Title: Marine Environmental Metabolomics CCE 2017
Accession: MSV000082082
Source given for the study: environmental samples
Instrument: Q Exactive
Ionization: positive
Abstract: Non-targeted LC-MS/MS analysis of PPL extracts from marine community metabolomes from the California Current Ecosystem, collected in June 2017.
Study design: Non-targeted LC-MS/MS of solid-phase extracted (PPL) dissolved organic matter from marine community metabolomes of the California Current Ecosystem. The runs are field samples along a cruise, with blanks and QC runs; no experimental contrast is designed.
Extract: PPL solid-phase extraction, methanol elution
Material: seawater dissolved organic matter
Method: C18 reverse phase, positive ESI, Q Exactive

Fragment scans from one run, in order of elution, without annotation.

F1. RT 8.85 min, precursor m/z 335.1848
335.1844[100]
303.1220[40]
317.1750[39]
303.1588[37]
257.1526[37]
187.1115[36]
243.1382[30]
119.0855[30]
229.1219[29]
215.1068[29]
289.1797[27]
133.1015[26]
271.1680[26]
275.1631[26]
275.1266[25]
171.1166[24]
173.0957[24]
159.1171[23]

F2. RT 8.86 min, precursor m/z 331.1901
331.1898[100]
313.1797[30]
229.1219[20]
107.0858[20]
211.1120[18]
285.1844[17]
271.1328[16]
183.1164[16]
169.1012[15]
257.1180[15]
151.0752[14]
105.0699[14]
271.1690[14]
225.1280[14]
143.0857[13]
257.1536[13]
253.1587[13]
145.1014[13]

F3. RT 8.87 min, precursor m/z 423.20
313.1424[100]
229.1226[99]
391.1748[99]
317.1372[85]
285.1475[71]
135.0804[64]
215.1068[62]
145.1016[62]
331.1538[61]
299.1265[61]
257.1182[60]
225.1281[59]
119.0856[58]
253.1216[58]
373.1640[57]
201.0908[57]
217.1223[57]
257.1537[56]

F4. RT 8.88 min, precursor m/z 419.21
419.2084[100]
401.1931[26]
107.0859[20]
133.1014[16]
105.0699[16]
341.1757[16]
387.1404[15]
281.1528[14]
213.0918[14]
267.1380[14]
119.0852[14]
313.1432[14]
147.0805[14]
145.1010[13]
225.1276[13]
369.1674[12]
285.1448[11]
341.1381[9]

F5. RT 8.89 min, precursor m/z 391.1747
149.0235[100]
391.1729[72]
167.0339[11]
331.1528[7]
359.1474[6]
373.2006[6]
313.1788[6]
285.1471[6]
313.1411[6]
243.1370[5]
271.1320[5]
183.1162[5]
327.1585[5]
239.1057[5]
267.1370[5]
359.1839[5]
107.0854[5]
157.1008[5]

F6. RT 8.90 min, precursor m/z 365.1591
365.1572[100]
287.1635[19]
305.1376[15]
305.1733[14]
227.1066[14]
273.1123[14]
315.1576[14]
187.1116[13]
203.1062[13]
333.1693[13]
159.1166[13]
245.1167[12]
217.1223[12]
171.1167[12]
269.1527[12]
227.1429[11]
231.1010[11]
123.0804[11]

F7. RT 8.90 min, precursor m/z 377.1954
377.1960[100]
299.1634[53]
345.1704[49]
359.1866[40]
257.1535[40]
239.1433[39]
285.1123[38]
285.1485[37]
327.1598[36]
271.1689[34]
271.1331[33]
317.1375[32]
257.1176[32]
229.1226[31]
171.1171[30]
281.1539[30]
107.0857[29]
157.1016[29]

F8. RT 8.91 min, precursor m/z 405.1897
405.1897[100]
327.1585[18]
267.1380[14]
107.0857[13]
171.1174[13]
313.1424[13]
121.1013[12]
151.0756[12]
373.1636[12]
152.0791[12]
345.1700[11]
295.1326[11]
225.1276[11]
105.0700[11]
197.1329[10]
253.1221[10]
119.0856[10]
387.1800[10]

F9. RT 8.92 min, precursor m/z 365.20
273.1122[100]
333.1693[92]
365.1949[89]
245.1179[83]
287.1634[82]
171.1168[79]
347.1855[77]
305.1370[72]
119.0855[68]
107.0854[68]
273.1478[67]
203.1066[65]
159.1169[65]
315.1579[65]
175.1117[63]
217.1223[63]
227.1068[61]
227.1435[59]

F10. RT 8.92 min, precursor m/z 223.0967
149.0235[100]
177.0547[23]
163.1119[12]
205.1222[12]
107.0856[9]
149.0964[8]
145.1013[8]
191.1068[6]
163.0757[6]
121.1016[5]
176.9803[5]
199.9969[5]
85.0286[4]
159.1167[4]
93.0700[4]
105.0700[4]
95.0855[4]
177.1276[4]

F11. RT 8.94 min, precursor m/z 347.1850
347.1851[100]
329.1753[32]
269.1537[24]
301.1796[24]
133.1017[23]
287.1644[23]
157.1017[22]
283.1696[22]
227.1078[21]
227.1430[21]
107.0859[20]
287.1267[19]
311.1630[18]
255.1378[18]
241.1225[18]
171.1171[18]
315.1593[17]
269.1172[17]

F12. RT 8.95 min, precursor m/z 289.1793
289.1795[100]
271.1692[55]
149.0600[48]
229.1227[16]
191.1065[16]
187.1118[13]
151.0754[13]
145.1014[13]
229.1584[13]
215.1073[12]
135.0804[11]
189.1271[11]
159.1164[10]
243.1739[10]
173.0960[10]
157.1012[10]
171.1165[10]
121.1013[9]

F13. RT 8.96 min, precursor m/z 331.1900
331.1902[100]
313.1795[33]
229.1227[24]
285.1845[22]
151.0758[21]
211.1119[20]
271.1676[18]
157.1014[18]
183.1169[17]
271.1335[17]
107.0855[16]
171.1174[16]
257.1177[15]
197.0964[15]
119.0856[14]
169.1015[14]
313.1429[14]
133.1012[13]

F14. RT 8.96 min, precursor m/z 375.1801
375.1788[100]
315.1592[18]
297.1480[17]
269.1531[17]
241.1228[15]
343.1543[15]
357.1694[15]
237.1275[14]
357.2079[13]
255.1380[13]
301.1425[11]
329.1751[11]
81.0702[11]
185.1325[11]
105.0699[11]
157.1015[11]
109.0650[10]
145.1012[10]

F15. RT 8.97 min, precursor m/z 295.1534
249.1486[100]
295.1526[97]
263.1277[71]
235.1328[64]
217.1231[42]
189.1276[33]
277.1435[25]
203.1066[24]
193.1225[23]
175.1120[21]
245.1177[18]
157.1014[17]
133.1013[14]
197.0818[14]
159.1172[14]
221.1180[12]
97.0650[12]
161.0960[12]

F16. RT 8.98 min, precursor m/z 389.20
389.1947[100]
357.1690[17]
311.1639[16]
371.1860[16]
119.0858[16]
171.1168[15]
227.1071[15]
297.1479[14]
95.0855[14]
329.1745[14]
283.1331[13]
297.1118[12]
147.1172[12]
107.0858[12]
357.1325[12]
195.1172[11]
145.1010[11]
157.1015[11]

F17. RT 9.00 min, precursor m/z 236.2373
236.2374[100]
81.0701[73]
95.0856[43]
109.1013[37]
123.1168[26]
93.0699[20]
107.0855[19]
121.1013[19]
83.0857[11]
140.1436[11]
98.0965[10]
79.0544[9]
135.1167[8]
137.1327[7]
149.1324[4]
97.1014[4]
163.1484[3]
213.0767[3]

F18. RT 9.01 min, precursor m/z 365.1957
365.1959[100]
333.1699[64]
305.1376[55]
171.1166[54]
287.1636[51]
227.1074[51]
333.1299[49]
213.0911[49]
245.1171[45]
305.1742[45]
315.1587[44]
199.1119[43]
301.1432[39]
269.1532[37]
347.1855[37]
259.1334[36]
157.1012[36]
245.1533[35]

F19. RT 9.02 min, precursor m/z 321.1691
321.1687[100]
229.0854[42]
261.1471[37]
201.0909[34]
173.0962[32]
289.1429[32]
201.1274[32]
187.1114[28]
175.1114[27]
243.1380[27]
303.1588[26]
173.1325[26]
133.1013[26]
145.1012[26]
275.1638[25]
229.1221[24]
157.1008[24]
261.1117[23]

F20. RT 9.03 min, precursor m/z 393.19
393.1897[100]
283.1326[22]
255.1380[21]
315.1588[20]
171.1174[20]
361.1641[20]
287.1645[19]
301.1428[19]
333.1702[19]
119.0857[18]
157.1013[18]
273.1488[17]
199.1117[17]
255.1018[16]
213.1271[16]
241.1219[15]
159.1168[15]
223.1121[14]

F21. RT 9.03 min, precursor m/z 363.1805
363.1792[100]
81.0701[40]
84.0809[31]
331.1540[31]
285.1483[28]
303.1587[25]
98.0968[24]
345.1693[23]
229.1223[21]
225.1279[19]
157.1013[18]
243.1385[17]
266.2483[17]
133.1012[16]
107.0856[16]
143.0702[16]
161.0963[16]
257.1537[16]

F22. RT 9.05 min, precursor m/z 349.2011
349.2003[100]
145.1012[62]
331.1907[61]
119.0855[61]
105.0701[60]
95.0856[58]
131.0854[55]
143.0858[52]
107.0857[51]
317.1384[50]
133.1013[50]
313.1797[50]
149.0966[49]
135.0804[49]
229.1225[48]
185.1321[48]
257.1174[47]
183.1165[46]

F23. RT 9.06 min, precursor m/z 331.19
331.1900[100]
313.1794[28]
285.1848[28]
157.1015[22]
229.1227[21]
183.1167[19]
151.0756[17]
145.1017[17]
271.1679[16]
271.1332[16]
119.0856[15]
211.1113[15]
107.0858[14]
133.1012[14]
171.1168[14]
161.0957[13]
197.1329[13]
169.1016[13]

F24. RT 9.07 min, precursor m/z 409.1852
409.1859[100]
299.1278[22]
229.1227[21]
335.1488[19]
211.1122[14]
215.1072[14]
197.0964[13]
377.1579[13]
225.1278[13]
349.1650[13]
229.0864[13]
257.1183[13]
313.1420[12]
133.1013[12]
261.1483[12]
171.1170[11]
145.1014[11]
157.1016[11]

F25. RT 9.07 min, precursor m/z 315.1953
297.1844[100]
315.1955[60]
251.1796[19]
159.1174[15]
119.0857[14]
269.1895[12]
157.1014[10]
209.1329[10]
279.1737[9]
171.1168[8]
133.1013[7]
107.0855[7]
269.1564[7]
93.0701[7]
195.1172[6]
237.1648[6]
145.1011[6]
95.0856[6]

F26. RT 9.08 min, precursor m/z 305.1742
305.1740[100]
287.1642[59]
147.0808[47]
259.1702[43]
79.0544[43]
245.1542[41]
165.0909[41]
99.0443[36]
157.1013[32]
245.1168[32]
93.0703[30]
269.1536[30]
145.1012[27]
171.1169[26]
121.1010[26]
107.0859[25]
159.1172[25]
119.0856[24]

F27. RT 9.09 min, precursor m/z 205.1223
205.1225[100]
107.0857[72]
145.1014[62]
159.1171[48]
117.0700[33]
177.1275[25]
163.0757[25]
187.1121[23]
79.0545[23]
131.0858[21]
163.1119[19]
91.0544[17]
99.0441[14]
105.0699[14]
107.0491[13]
121.0649[13]
149.0961[12]
135.1167[11]

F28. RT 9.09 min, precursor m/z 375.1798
375.1784[100]
343.1531[23]
297.1484[21]
315.1581[20]
283.1327[17]
241.1225[16]
255.1379[15]
357.2072[14]
237.1272[14]
269.1539[14]
171.1171[13]
357.1691[12]
283.1693[11]
107.0857[11]
95.0856[11]
133.1015[10]
279.1397[10]
297.1837[10]

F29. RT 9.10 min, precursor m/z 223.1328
107.0856[100]
205.1225[82]
101.0234[56]
145.1013[37]
163.0755[34]
81.0701[30]
99.0442[24]
123.1169[23]
79.0545[22]
85.0286[21]
163.1120[19]
177.1275[18]
111.0442[17]
223.1316[17]
149.0965[15]
159.1172[13]
149.0235[11]
117.0699[10]

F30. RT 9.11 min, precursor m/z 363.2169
363.2172[100]
129.0547[61]
331.1905[22]
215.1070[12]
101.0598[11]
159.1171[11]
275.1274[10]
345.2065[9]
271.1690[8]
187.1120[6]
289.1433[6]
313.1783[5]
247.1329[4]
201.1272[4]
229.1227[4]
257.1173[3]
307.1538[3]
81.0700[3]
